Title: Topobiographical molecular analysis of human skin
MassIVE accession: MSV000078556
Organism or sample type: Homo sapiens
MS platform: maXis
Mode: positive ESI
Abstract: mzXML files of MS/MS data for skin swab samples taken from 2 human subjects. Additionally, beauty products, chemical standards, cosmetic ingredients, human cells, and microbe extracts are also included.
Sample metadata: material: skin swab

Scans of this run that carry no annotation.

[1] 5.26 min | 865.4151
865.407 <100>; 155.070 <53>; 217.103 <12>
389.173 <8>; 113.059 <8>; 433.207 <7>
111.044 <6>; 861.404 <5>; 520.785 <5>
821.366 <5>; 117.075 <5>; 99.040 <4>
177.057 <4>; 234.154 <4>; 128.077 <4>
389.809 <4>; 722.711 <4>; 266.141 <4>
277.210 <4>; 292.129 <4>; 295.018 <4>
529.350 <4>; 805.806 <4>; 132.089 <4>
137.056 <4>; 206.129 <4>; 219.106 <4>
226.080 <4>; 285.840 <4>; 377.183 <4>
543.305 <4>; 570.948 <4>; 181.085 <4>
239.126 <4>; 243.136 <4>; 305.126 <4>

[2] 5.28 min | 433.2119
121.040 <100>; 155.073 <46>; 424.194 <31>
433.210 <26>; 155.144 <25>; 417.275 <24>
430.253 <21>; 217.106 <21>; 316.673 <20>
123.079 <19>; 395.255 <19>; 227.097 <18>
431.205 <18>; 431.274 <18>; 122.041 <17>
298.274 <17>; 139.051 <17>; 195.097 <17>
261.135 <17>; 302.164 <17>; 306.189 <16>
121.097 <15>; 264.270 <15>; 424.698 <15>
139.073 <14>; 143.065 <14>; 149.104 <14>
201.097 <14>; 293.092 <14>; 316.148 <14>
424.264 <14>; 95.088 <13>; 156.076 <13>
224.117 <13>; 273.140 <13>; 367.292 <13>

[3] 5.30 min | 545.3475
545.343 <100>; 543.331 <35>; 543.386 <14>
94.051 <13>; 430.273 <13>; 429.257 <12>
469.295 <12>; 115.057 <11>; 357.229 <11>
205.049 <11>; 421.260 <11>; 487.287 <11>
535.806 <11>; 141.089 <10>; 428.250 <10>
475.323 <10>; 503.143 <10>; 503.482 <10>
191.067 <10>; 297.160 <10>; 331.189 <10>
379.244 <10>; 425.670 <10>; 193.121 <9>
203.101 <9>; 517.008 <9>; 302.216 <9>
365.251 <9>; 369.192 <9>; 460.273 <9>
507.348 <9>; 511.297 <9>; 542.379 <9>
161.998 <8>; 204.105 <8>; 224.019 <8>

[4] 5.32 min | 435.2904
121.039 <100>; 417.274 <66>; 418.278 <24>
433.297 <18>; 122.043 <12>; 239.123 <10>
139.048 <9>; 255.256 <9>; 320.299 <9>
105.071 <9>; 107.047 <9>; 224.108 <9>
362.142 <9>; 97.062 <8>; 169.124 <8>
232.133 <8>; 287.098 <8>; 119.077 <8>
141.028 <8>; 171.100 <8>; 237.147 <8>
284.128 <8>; 297.129 <8>; 305.115 <8>
308.142 <8>; 421.199 <8>; 93.048 <8>
123.081 <8>; 419.277 <8>; 426.310 <8>
95.049 <7>; 232.077 <7>; 236.104 <7>
246.106 <7>; 254.159 <7>; 299.175 <7>

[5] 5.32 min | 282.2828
247.237 <100>; 264.266 <88>; 252.267 <83>
243.234 <80>; 253.270 <68>; 193.161 <63>
97.103 <61>; 229.118 <61>; 109.100 <56>
169.049 <54>; 204.102 <54>; 207.178 <54>
225.190 <54>; 225.226 <54>; 227.184 <54>
241.030 <54>; 245.215 <54>; 96.081 <51>
163.072 <51>; 182.186 <51>; 220.179 <51>
250.901 <51>; 126.081 <49>; 179.148 <49>
135.939 <46>; 231.169 <46>; 254.241 <46>
263.237 <46>; 135.118 <41>; 265.267 <37>
280.227 <34>

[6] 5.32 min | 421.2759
403.258 <100>; 121.040 <60>; 405.279 <52>
419.138 <34>; 95.049 <33>; 302.216 <23>
342.209 <21>; 131.090 <20>; 138.092 <19>
307.168 <19>; 318.242 <19>; 404.192 <19>
104.058 <18>; 171.139 <18>; 184.069 <18>
202.124 <18>; 385.185 <18>; 404.265 <18>
117.070 <17>; 157.133 <17>; 164.992 <17>
347.148 <17>; 157.098 <16>; 203.101 <16>
249.191 <16>; 270.234 <16>; 301.180 <16>
330.256 <16>; 350.211 <16>; 375.216 <16>
283.227 <16>; 311.132 <16>; 319.225 <16>
335.210 <16>; 343.045 <16>; 406.257 <16>

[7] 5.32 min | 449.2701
449.264 <100>; 447.277 <13>; 239.163 <10>
389.130 <9>; 139.047 <8>; 149.101 <8>
443.286 <8>; 116.059 <8>; 289.194 <8>
312.146 <8>; 329.202 <8>; 387.246 <8>
119.051 <7>; 195.100 <7>; 256.131 <7>
297.201 <7>; 347.215 <7>; 129.099 <7>
142.057 <7>; 151.030 <7>; 169.122 <7>
314.056 <7>; 393.086 <7>; 107.088 <7>
109.101 <7>; 285.178 <7>; 322.155 <7>
349.292 <7>; 427.189 <7>; 137.057 <6>
188.091 <6>; 195.081 <6>; 218.072 <6>
247.208 <6>; 329.241 <6>; 430.232 <6>

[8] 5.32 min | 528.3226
183.100 <100>; 193.123 <73>; 95.049 <71>
109.064 <61>; 169.103 <61>; 210.154 <61>
253.199 <61>; 161.007 <59>; 165.092 <59>
317.215 <59>; 339.184 <59>; 345.210 <59>
220.105 <56>; 227.160 <56>; 414.238 <56>
183.078 <54>; 233.135 <54>; 257.077 <54>
261.102 <54>; 277.147 <54>; 391.274 <54>
430.776 <54>; 499.257 <54>; 163.118 <51>
165.138 <51>; 184.110 <51>; 243.158 <51>
244.164 <51>; 246.195 <51>; 257.118 <51>
282.278 <51>; 458.181 <51>; 473.301 <51>
485.056 <51>; 493.274 <51>; 511.339 <51>

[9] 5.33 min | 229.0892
229.086 <100>; 151.038 <38>; 105.033 <17>
152.044 <5>; 108.022 <4>; 158.001 <4>
163.940 <4>; 188.108 <4>; 173.132 <4>
186.959 <4>; 114.971 <3>; 145.960 <3>
151.118 <3>; 175.142 <3>; 209.195 <3>
109.039 <3>; 124.958 <3>; 140.064 <3>
153.129 <3>; 182.122 <3>; 206.978 <3>
121.106 <3>; 128.952 <3>; 226.954 <3>
149.062 <3>; 181.947 <3>; 209.123 <3>
130.093 <3>; 185.042 <3>; 209.156 <3>
145.926 <2>

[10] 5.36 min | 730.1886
416.066 <100>; 434.077 <56>; 435.078 <47>
149.060 <46>; 417.071 <25>; 199.005 <19>
197.011 <18>; 215.025 <17>; 413.274 <14>
138.013 <11>; 456.294 <10>; 200.114 <10>
228.099 <10>; 307.199 <10>; 352.208 <10>
362.241 <10>; 371.088 <10>; 378.056 <10>
418.055 <10>; 452.535 <10>; 105.033 <9>
119.086 <9>; 233.105 <9>; 249.150 <9>
255.145 <9>; 401.220 <9>; 533.291 <9>
136.048 <9>; 419.249 <9>; 531.640 <9>
107.088 <9>; 160.992 <9>; 181.117 <9>
213.127 <9>; 254.124 <9>; 365.202 <9>

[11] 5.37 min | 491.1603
334.096 <100>; 335.100 <17>; 105.033 <10>
149.060 <9>; 475.106 <7>; 336.086 <6>
371.077 <5>

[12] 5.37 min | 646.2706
337.105 <100>; 149.060 <41>; 315.122 <17>
105.033 <10>; 150.063 <7>; 316.123 <5>
332.147 <4>

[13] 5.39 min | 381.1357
381.131 <100>; 379.254 <12>; 345.239 <10>
144.064 <4>; 209.112 <4>; 123.117 <4>
182.153 <4>; 345.202 <4>; 131.085 <4>
192.949 <4>; 201.161 <4>; 208.095 <4>
227.149 <4>; 295.213 <4>; 338.147 <4>
361.273 <4>; 169.124 <4>; 192.148 <4>
275.159 <4>; 276.053 <4>; 329.191 <4>
338.110 <4>; 109.099 <3>; 115.072 <3>
125.098 <3>; 126.045 <3>; 105.067 <3>
175.065 <3>; 194.094 <3>; 203.183 <3>
298.076 <3>; 313.202 <3>; 341.232 <3>
364.222 <3>; 135.039 <3>; 137.057 <3>

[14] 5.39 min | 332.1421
149.060 <100>; 105.033 <21>; 150.063 <13>

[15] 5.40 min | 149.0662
105.033 <100>; 133.101 <17>; 106.038 <16>
109.962 <15>; 137.054 <14>

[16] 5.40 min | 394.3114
394.306 <100>; 110.070 <43>; 156.076 <20>
348.302 <14>; 123.042 <10>; 376.303 <9>
111.070 <9>; 137.098 <8>; 392.238 <7>
157.078 <6>; 327.124 <6>; 191.103 <5>
218.166 <5>; 219.051 <5>; 321.242 <5>
339.273 <5>; 350.319 <5>; 359.190 <5>
207.097 <5>; 226.062 <5>; 377.292 <5>
125.092 <5>; 161.095 <5>; 173.132 <5>
193.164 <5>; 281.177 <5>; 374.277 <5>
129.022 <5>; 158.099 <5>; 181.082 <5>
209.123 <5>; 239.040 <5>; 279.227 <5>
335.148 <5>; 349.302 <5>; 371.176 <5>

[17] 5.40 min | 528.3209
528.324 <100>; 183.100 <75>; 184.108 <62>
135.078 <60>; 132.087 <39>; 165.089 <36>
121.101 <34>; 153.089 <32>; 139.073 <28>
91.058 <27>; 237.123 <27>; 237.154 <26>
293.187 <25>; 469.304 <25>; 121.040 <24>
126.099 <24>; 387.266 <24>; 137.096 <23>
153.129 <23>; 239.188 <23>; 244.159 <23>
141.103 <22>; 203.183 <22>; 249.116 <22>
423.070 <22>; 115.059 <21>; 189.093 <21>
206.169 <21>; 491.362 <21>; 99.048 <20>
134.094 <20>; 162.134 <20>; 167.072 <20>
175.155 <20>; 225.114 <20>; 225.148 <20>

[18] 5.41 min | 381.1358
291.198 <100>; 203.181 <81>; 295.158 <67>
201.165 <59>; 343.258 <59>; 347.256 <52>
311.194 <50>; 345.248 <47>; 329.248 <45>
107.053 <44>; 95.012 <42>; 107.090 <42>
233.093 <42>; 179.071 <41>; 330.260 <41>
157.103 <39>; 163.110 <39>; 291.152 <39>
120.032 <37>; 125.096 <37>; 193.084 <37>
251.199 <37>; 261.150 <37>; 325.113 <37>
152.058 <36>; 319.225 <36>; 104.044 <34>
208.066 <34>; 229.125 <34>; 270.185 <34>
271.019 <34>; 327.674 <34>; 127.117 <33>
133.064 <33>; 142.079 <33>; 170.080 <33>

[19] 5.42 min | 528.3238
528.321 <100>; 183.100 <82>; 184.107 <74>
209.150 <74>; 143.109 <70>; 243.162 <66>
491.309 <66>; 207.133 <64>; 126.065 <60>
191.106 <54>; 526.372 <54>; 111.044 <50>
107.088 <48>; 278.208 <48>; 356.197 <48>
424.928 <48>; 489.488 <48>; 493.234 <48>
121.102 <46>; 133.101 <46>; 147.089 <46>
181.131 <46>; 313.162 <46>; 449.326 <46>
509.333 <46>; 122.098 <44>; 127.109 <44>
145.096 <44>; 187.149 <44>; 199.120 <44>
308.092 <44>; 356.103 <44>; 465.217 <44>
526.280 <44>; 121.042 <42>; 131.085 <42>

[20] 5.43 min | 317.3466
149.059 <100>; 105.035 <36>; 150.065 <27>
263.236 <17>; 163.144 <16>; 279.194 <15>
173.127 <12>; 217.052 <12>; 275.142 <12>
281.236 <12>; 106.084 <11>; 269.956 <11>
99.117 <11>; 274.213 <11>; 153.090 <11>
193.159 <11>; 264.251 <11>; 279.234 <11>
147.122 <10>; 161.094 <10>; 297.133 <10>
301.207 <10>; 95.086 <10>; 149.133 <10>
157.158 <10>; 179.143 <10>; 179.185 <10>
193.090 <10>; 300.070 <10>; 183.173 <9>
185.156 <9>; 205.120 <9>; 233.114 <9>
249.154 <9>; 282.211 <9>; 297.222 <9>

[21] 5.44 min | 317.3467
149.059 <100>; 150.062 <30>; 105.034 <28>
263.240 <18>; 151.114 <14>; 245.223 <14>
315.174 <13>; 208.176 <12>; 278.692 <12>
111.119 <12>; 281.250 <11>; 299.251 <11>
133.028 <10>; 199.151 <10>; 138.101 <9>
141.086 <9>; 173.096 <9>; 212.176 <9>
157.121 <9>; 141.129 <8>; 161.131 <8>
195.053 <8>; 110.111 <8>; 135.116 <8>
195.104 <8>; 203.183 <8>; 221.193 <8>
224.988 <8>; 279.234 <8>; 120.075 <8>
139.991 <8>; 143.051 <8>; 298.206 <8>
301.220 <8>; 133.099 <7>; 153.134 <7>

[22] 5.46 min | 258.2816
258.278 <100>; 209.189 <8>; 211.207 <6>
117.091 <6>; 163.076 <5>; 240.268 <5>
236.123 <5>; 196.965 <4>; 213.107 <4>
109.099 <4>; 169.127 <4>; 127.078 <4>
210.195 <4>; 101.061 <4>; 167.075 <4>
97.099 <4>; 105.071 <4>; 213.923 <4>
148.076 <3>; 161.136 <3>; 203.181 <3>
233.075 <3>; 103.076 <3>; 118.095 <3>
219.182 <3>; 240.136 <3>; 241.276 <3>
215.199 <2>

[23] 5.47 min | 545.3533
543.324 <100>; 361.246 <51>; 429.265 <47>
513.319 <47>; 469.291 <40>; 113.059 <38>
148.096 <37>; 245.097 <35>; 363.214 <35>
445.260 <35>; 304.172 <34>; 465.226 <34>
228.063 <32>; 255.177 <32>; 293.085 <32>
329.209 <32>; 427.276 <32>; 431.259 <32>
111.016 <31>; 193.125 <31>; 311.161 <31>
469.761 <31>; 509.370 <31>; 182.125 <29>
229.110 <29>; 233.126 <29>; 289.181 <29>
317.172 <29>; 323.138 <29>; 333.175 <29>
345.209 <29>; 364.215 <29>; 487.303 <29>
507.510 <29>; 142.078 <28>; 149.097 <28>

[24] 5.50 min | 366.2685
366.265 <100>; 348.249 <37>; 349.258 <20>
341.130 <18>; 114.055 <11>; 107.086 <9>
331.247 <8>; 313.289 <7>; 109.100 <7>
131.054 <7>; 277.149 <7>; 291.152 <7>
124.121 <6>; 131.087 <6>; 136.048 <6>
205.041 <6>; 110.094 <6>; 203.177 <6>
209.145 <6>; 220.138 <6>; 277.222 <6>
105.069 <6>; 220.179 <6>; 311.125 <6>
334.239 <6>; 108.085 <6>; 135.113 <6>
154.934 <6>; 179.148 <6>; 193.159 <6>
212.133 <6>; 215.021 <6>; 102.053 <5>
129.070 <5>; 188.092 <5>; 322.235 <5>

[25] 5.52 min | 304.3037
304.300 <100>; 212.236 <9>; 91.058 <8>
92.055 <6>; 213.237 <5>; 179.100 <4>
269.205 <4>; 203.177 <4>; 247.202 <4>
109.103 <4>; 177.086 <3>; 289.177 <3>
118.060 <3>; 141.094 <3>; 254.149 <3>
270.217 <3>; 285.168 <3>; 149.138 <3>
191.183 <3>; 195.139 <3>; 211.149 <3>
287.165 <3>; 113.063 <3>; 123.076 <3>
145.996 <3>; 163.110 <3>; 285.215 <3>
105.000 <3>; 143.108 <3>; 271.238 <3>
107.084 <3>; 137.008 <3>; 187.163 <3>
229.203 <3>; 243.968 <3>; 262.151 <3>

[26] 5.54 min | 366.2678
366.264 <100>; 348.253 <42>; 341.129 <22>
359.141 <13>; 172.938 <12>; 329.245 <11>
349.262 <10>; 121.064 <10>; 350.270 <10>
191.103 <8>; 123.043 <8>; 93.072 <7>
194.096 <7>; 141.118 <7>; 311.141 <7>
158.082 <7>; 239.102 <7>; 283.171 <7>
151.109 <6>; 205.211 <6>; 224.094 <6>
325.160 <6>; 329.195 <6>; 95.086 <6>
108.080 <6>; 184.096 <6>; 190.076 <6>
136.922 <6>; 175.147 <6>; 195.136 <6>
196.100 <6>; 274.928 <6>; 117.068 <5>
135.115 <5>; 145.107 <5>; 249.179 <5>

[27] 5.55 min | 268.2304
98.060 <100>; 229.215 <16>; 221.192 <15>
167.108 <13>; 111.118 <12>; 133.098 <12>
192.187 <11>; 151.111 <10>; 97.058 <10>
99.065 <10>; 121.099 <10>; 191.181 <10>
249.215 <10>; 97.988 <9>; 153.168 <9>
261.202 <9>; 135.115 <9>; 233.190 <9>
251.194 <9>; 103.075 <8>; 187.148 <8>
155.146 <8>; 136.116 <8>; 141.089 <8>
152.151 <8>; 209.114 <8>; 248.206 <8>
91.050 <7>; 95.086 <7>; 133.073 <7>
137.103 <7>; 165.105 <7>; 171.105 <7>
175.147 <7>; 179.145 <7>; 182.973 <7>

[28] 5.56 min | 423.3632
320.294 <100>; 321.299 <27>; 382.154 <8>
322.300 <5>; 252.943 <4>; 149.133 <4>
359.258 <4>; 119.082 <4>; 213.130 <4>

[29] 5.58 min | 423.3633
320.293 <100>; 421.328 <25>; 321.299 <23>
110.070 <11>; 105.069 <11>; 322.301 <9>
156.076 <9>; 315.181 <8>; 315.270 <8>
244.182 <8>; 383.227 <7>; 157.081 <7>
257.229 <7>; 288.144 <7>; 223.133 <7>
356.692 <7>; 185.088 <6>; 195.067 <6>
241.113 <6>; 287.186 <6>; 289.160 <6>
95.051 <6>; 234.927 <6>; 281.153 <6>
287.240 <6>; 307.161 <6>; 331.218 <6>
130.960 <6>; 215.105 <6>; 254.181 <6>
336.146 <6>; 375.340 <6>; 378.168 <6>
133.108 <6>; 165.071 <6>; 177.102 <6>

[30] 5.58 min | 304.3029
304.300 <100>; 212.233 <5>; 205.169 <4>
267.128 <4>; 282.138 <4>; 284.145 <3>
296.215 <3>; 207.167 <3>; 91.055 <3>
157.096 <3>; 191.138 <3>; 201.119 <3>
213.173 <3>; 226.134 <3>; 238.226 <3>
264.228 <3>; 289.154 <3>; 156.093 <3>
163.146 <3>; 188.127 <3>; 229.188 <3>
105.069 <3>; 302.160 <3>

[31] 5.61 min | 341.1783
191.107 <100>; 192.110 <40>; 173.094 <31>
133.064 <29>; 325.143 <28>; 135.079 <26>
341.177 <18>; 163.073 <17>; 145.065 <16>
107.051 <11>; 136.083 <11>; 156.066 <10>
205.195 <10>; 296.292 <10>; 326.145 <8>
97.068 <8>; 323.167 <8>; 161.095 <7>
121.101 <7>; 146.068 <7>; 217.033 <7>
249.094 <7>; 327.851 <7>; 164.079 <7>
320.207 <7>; 119.086 <6>; 131.045 <6>
279.147 <6>; 327.133 <6>; 105.031 <6>
125.098 <6>; 147.081 <6>; 189.091 <6>
193.114 <6>; 212.093 <6>; 227.092 <6>

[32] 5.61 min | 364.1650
364.161 <100>; 193.120 <21>; 149.131 <19>
173.143 <19>; 362.267 <19>; 133.000 <19>
135.122 <17>; 180.075 <17>; 211.120 <17>
110.106 <16>; 207.136 <16>; 167.139 <15>
283.137 <14>; 336.168 <14>; 362.175 <14>
107.084 <14>; 164.082 <14>; 213.156 <14>
237.184 <14>; 348.244 <14>; 362.127 <14>
113.055 <13>; 127.074 <13>; 128.058 <13>
161.096 <13>; 177.123 <13>; 199.999 <13>
302.237 <13>; 323.171 <13>; 342.246 <13>
349.049 <13>; 327.238 <12>; 347.255 <11>
349.244 <10>

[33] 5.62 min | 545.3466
545.343 <100>; 543.329 <23>; 469.296 <17>
403.247 <12>; 429.258 <12>; 321.925 <10>
329.207 <10>; 345.198 <9>; 107.089 <7>
291.194 <7>; 347.222 <7>; 386.246 <7>
462.291 <7>; 430.271 <7>; 432.263 <7>
444.757 <7>; 120.058 <6>; 223.101 <6>
355.226 <6>; 471.322 <6>; 188.111 <6>
251.201 <6>; 487.299 <6>; 507.501 <6>
245.147 <6>; 247.165 <6>; 376.207 <6>
470.289 <6>; 488.284 <6>; 499.018 <6>
95.084 <5>; 186.133 <5>; 189.167 <5>
201.125 <5>; 265.169 <5>; 383.196 <5>

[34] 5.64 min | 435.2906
435.284 <100>; 417.276 <13>; 121.039 <8>
418.277 <8>; 235.171 <5>; 433.238 <3>
366.331 <3>; 94.047 <3>; 111.058 <3>
144.066 <3>; 315.227 <3>; 320.260 <3>
403.277 <3>; 151.035 <2>; 165.125 <2>
227.089 <2>; 331.254 <2>; 139.047 <2>
240.189 <2>; 245.151 <2>; 284.997 <2>
337.248 <2>; 397.291 <2>; 419.271 <2>
143.082 <2>; 173.059 <2>; 181.082 <2>
191.070 <2>; 240.975 <2>; 300.252 <2>
373.059 <2>; 391.247 <2>; 403.697 <2>
411.258 <2>; 110.058 <2>; 112.085 <2>

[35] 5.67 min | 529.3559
529.350 <100>; 527.337 <56>; 413.260 <17>
387.250 <12>; 99.050 <11>; 138.108 <10>
244.158 <9>; 127.110 <9>; 135.118 <9>
161.080 <9>; 295.220 <9>; 513.370 <9>
193.076 <9>; 243.127 <9>; 245.187 <9>
258.951 <9>; 309.175 <9>; 492.378 <9>
166.010 <8>; 231.950 <8>; 233.151 <8>
245.109 <8>; 275.136 <8>; 317.140 <8>
330.253 <8>; 337.233 <8>; 141.118 <8>
217.145 <8>; 493.204 <8>; 91.056 <8>
143.105 <8>; 163.105 <8>; 183.094 <8>
217.063 <8>; 228.130 <8>; 239.176 <8>

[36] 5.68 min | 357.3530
296.295 <100>; 163.074 <22>; 297.298 <20>
105.032 <11>; 298.297 <8>; 355.210 <6>
106.049 <5>; 221.195 <5>; 315.115 <5>
263.221 <5>; 299.194 <5>; 316.185 <5>
340.283 <5>; 131.088 <5>; 144.071 <5>
276.142 <5>; 135.129 <4>; 195.167 <4>
279.174 <4>; 121.866 <4>; 125.103 <4>
201.086 <4>; 239.188 <4>; 297.195 <4>
313.162 <4>; 313.208 <4>; 323.264 <4>
333.084 <4>

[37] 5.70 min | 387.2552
385.235 <100>; 254.248 <64>; 115.086 <47>
343.292 <46>; 385.281 <40>; 369.233 <37>
266.109 <36>; 331.214 <36>; 133.090 <35>
251.160 <33>; 154.075 <31>; 193.153 <31>
226.215 <31>; 294.216 <31>; 203.177 <29>
227.218 <29>; 259.150 <29>; 162.132 <28>
167.029 <28>; 153.096 <27>; 189.124 <27>
212.159 <27>; 214.028 <27>; 233.151 <27>
311.160 <27>; 371.291 <27>; 384.241 <27>
116.072 <26>; 117.070 <26>; 220.094 <26>
234.065 <26>; 245.224 <26>; 255.171 <26>
298.275 <26>; 327.271 <26>; 332.152 <26>

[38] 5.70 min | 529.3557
529.349 <100>; 527.335 <22>; 413.273 <15>
511.345 <13>; 511.396 <10>; 202.074 <9>
167.067 <9>; 183.102 <9>; 236.203 <9>
147.002 <8>; 246.184 <8>; 171.113 <8>
373.237 <8>; 471.344 <8>; 207.101 <7>
247.130 <7>; 139.047 <7>; 205.123 <7>
498.019 <7>; 510.360 <7>; 288.215 <7>
405.252 <7>; 416.286 <7>; 469.261 <7>
481.297 <7>; 143.118 <6>; 175.110 <6>
195.103 <6>; 244.139 <6>; 387.246 <6>
471.307 <6>; 473.318 <6>; 156.083 <6>
215.133 <6>; 228.193 <6>; 265.130 <6>

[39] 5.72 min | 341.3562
341.352 <100>; 296.295 <38>; 115.087 <10>
297.296 <8>; 163.076 <5>; 325.287 <5>
133.101 <4>; 147.040 <4>; 225.014 <4>
254.246 <4>; 325.222 <4>; 215.184 <3>
98.063 <3>; 105.028 <3>; 106.051 <3>
116.087 <3>; 298.271 <3>; 109.101 <3>
155.109 <3>; 164.074 <3>; 173.132 <3>
322.255 <3>; 240.233 <3>; 299.161 <3>
304.251 <3>; 175.139 <3>; 203.180 <3>
295.975 <3>; 296.201 <3>; 317.108 <3>
321.275 <2>; 339.119 <2>; 339.190 <2>
315.299 <2>; 339.737 <2>

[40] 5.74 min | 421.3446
421.340 <100>; 363.334 <27>; 209.119 <17>
385.255 <15>; 419.237 <11>; 296.291 <11>
318.275 <10>; 133.097 <10>; 319.277 <10>
317.140 <9>; 323.273 <9>; 239.151 <8>
253.089 <8>; 292.188 <8>; 419.312 <8>
135.039 <7>; 269.176 <7>; 309.182 <7>
377.343 <7>; 312.178 <7>; 392.235 <7>
93.069 <7>; 243.127 <7>; 280.124 <7>
340.194 <7>; 401.260 <7>; 387.304 <6>
